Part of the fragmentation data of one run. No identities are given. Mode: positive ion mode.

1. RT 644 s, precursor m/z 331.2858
{"peakList": [[262.128, 9999], [183.141, 9803], [232.180, 9803], [185.153, 8826], [138.079, 8629], [255.204, 8629], [184.117, 8040], [188.049, 8040], [265.185, 7450], [105.850, 7254], [215.126, 7254], [125.081, 6866], [193.123, 6670], [275.180, 6670], [91.041, 6473], [329.322, 6473], [273.212, 6277], [329.142, 6277]]}

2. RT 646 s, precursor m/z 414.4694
{"peakList": [[158.128, 9999], [172.149, 9833], [153.127, 8522], [123.143, 8360], [315.247, 8194], [122.085, 7866], [144.112, 7705], [130.094, 7538], [134.094, 7538], [347.270, 7377], [92.889, 7211], [151.116, 7211], [106.088, 7049], [132.102, 7049], [173.164, 6883], [281.167, 6721], [319.342, 6721], [129.100, 6555]]}

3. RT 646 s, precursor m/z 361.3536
{"peakList": [[158.996, 9999], [217.170, 5180], [249.237, 4284], [133.131, 4196], [305.235, 4196], [179.033, 4018], [176.139, 3840], [299.252, 3840], [359.305, 3840], [104.988, 3659], [239.896, 3659], [300.268, 3659], [203.140, 3571], [302.258, 3481], [119.106, 3393], [189.132, 3393], [331.242, 3393], [301.211, 3303]]}

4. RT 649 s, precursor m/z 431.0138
{"peakList": [[227.002, 9999], [158.998, 4108], [429.427, 1898], [429.357, 1196], [429.330, 1171], [277.203, 1066], [429.383, 1001], [265.232, 780], [209.210, 754], [363.023, 715], [45.060, 676], [376.279, 676], [177.202, 663], [226.878, 663], [160.002, 624], [237.160, 624], [372.236, 624], [319.264, 598]]}

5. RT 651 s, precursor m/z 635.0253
{"peakList": [[227.005, 9999], [363.018, 2145], [159.001, 2075], [193.128, 1643], [631.600, 1017], [295.012, 1003], [59.941, 891], [293.198, 891], [494.693, 864], [228.004, 850], [571.645, 835], [585.667, 780], [632.719, 780], [221.174, 766], [157.134, 738], [191.151, 724], [139.103, 696], [215.180, 696]]}

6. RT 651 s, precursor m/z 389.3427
{"peakList": [[389.343, 9999], [225.150, 1308], [203.162, 1266], [123.150, 1244], [125.051, 1244], [121.991, 1224], [127.035, 1139], [211.094, 1076], [333.281, 1055], [184.109, 970], [237.203, 949], [341.272, 949], [275.195, 907], [123.111, 886], [135.147, 886], [287.268, 886], [321.239, 886], [249.237, 865]]}

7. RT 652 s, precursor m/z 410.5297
{"peakList": [[141.188, 9999], [172.166, 9403], [205.130, 7909], [158.192, 7612], [57.961, 7314], [146.129, 7162], [281.238, 7162], [123.071, 7016], [351.266, 7016], [125.126, 6718], [351.218, 6567], [223.174, 6269], [237.172, 6269], [348.299, 6269], [353.269, 6269], [203.162, 6118], [215.172, 6118], [256.221, 6118]]}

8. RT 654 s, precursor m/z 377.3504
{"peakList": [[375.327, 9999], [321.211, 8270], [209.122, 7582], [319.188, 7582], [377.350, 7582], [249.235, 7238], [317.245, 7238], [317.313, 7063], [123.074, 6894], [123.141, 6719], [193.129, 6550], [291.294, 6550], [349.282, 6550], [171.174, 6375], [277.247, 6375], [263.263, 6031], [279.259, 6031], [219.191, 5857]]}

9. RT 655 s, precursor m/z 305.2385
{"peakList": [[187.169, 9999], [137.111, 9565], [249.308, 9565], [113.086, 8911], [247.188, 8911], [251.175, 8043], [193.128, 7609], [142.106, 7175], [210.180, 6955], [273.212, 6955], [160.157, 6521], [123.110, 6307], [263.257, 6307], [157.141, 5653], [189.168, 3261]]}

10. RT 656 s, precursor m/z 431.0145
{"peakList": [[158.999, 9999], [429.373, 4689], [227.001, 4274], [429.426, 3652], [275.223, 3071], [373.384, 2656], [293.226, 2490], [362.355, 2199], [237.888, 2033], [428.314, 2033], [333.880, 1992], [373.287, 1992], [94.089, 1950], [411.361, 1950], [163.151, 1909], [167.110, 1909], [309.967, 1909], [124.114, 1867]]}

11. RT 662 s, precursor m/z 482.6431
{"peakList": [[480.664, 9999], [97.122, 3220], [480.709, 2322], [153.132, 2097], [123.075, 1985], [189.051, 1910], [139.151, 1872], [465.652, 1872], [349.272, 1835], [395.329, 1835], [434.223, 1835], [158.193, 1760], [198.028, 1760], [329.281, 1760], [171.120, 1722], [449.372, 1722], [480.393, 1722], [429.359, 1686]]}

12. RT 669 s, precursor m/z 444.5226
{"peakList": [[192.179, 9999], [235.183, 5864], [150.099, 4482], [375.313, 4397], [138.128, 4311], [194.998, 4311], [291.186, 4311], [301.165, 4311], [345.254, 4311], [409.853, 4223], [347.261, 4052], [357.277, 4052], [123.067, 3964], [221.159, 3964], [230.089, 3964], [291.214, 3879], [401.359, 3879], [147.155, 3794]]}

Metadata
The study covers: Acropora, Porites
Instrument: maXis
Transect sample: D
Material: coral or algae tissue disc
Method: maXis qTOF positive mode
Extract: 70% methanol
Setting: Vostok island
Study: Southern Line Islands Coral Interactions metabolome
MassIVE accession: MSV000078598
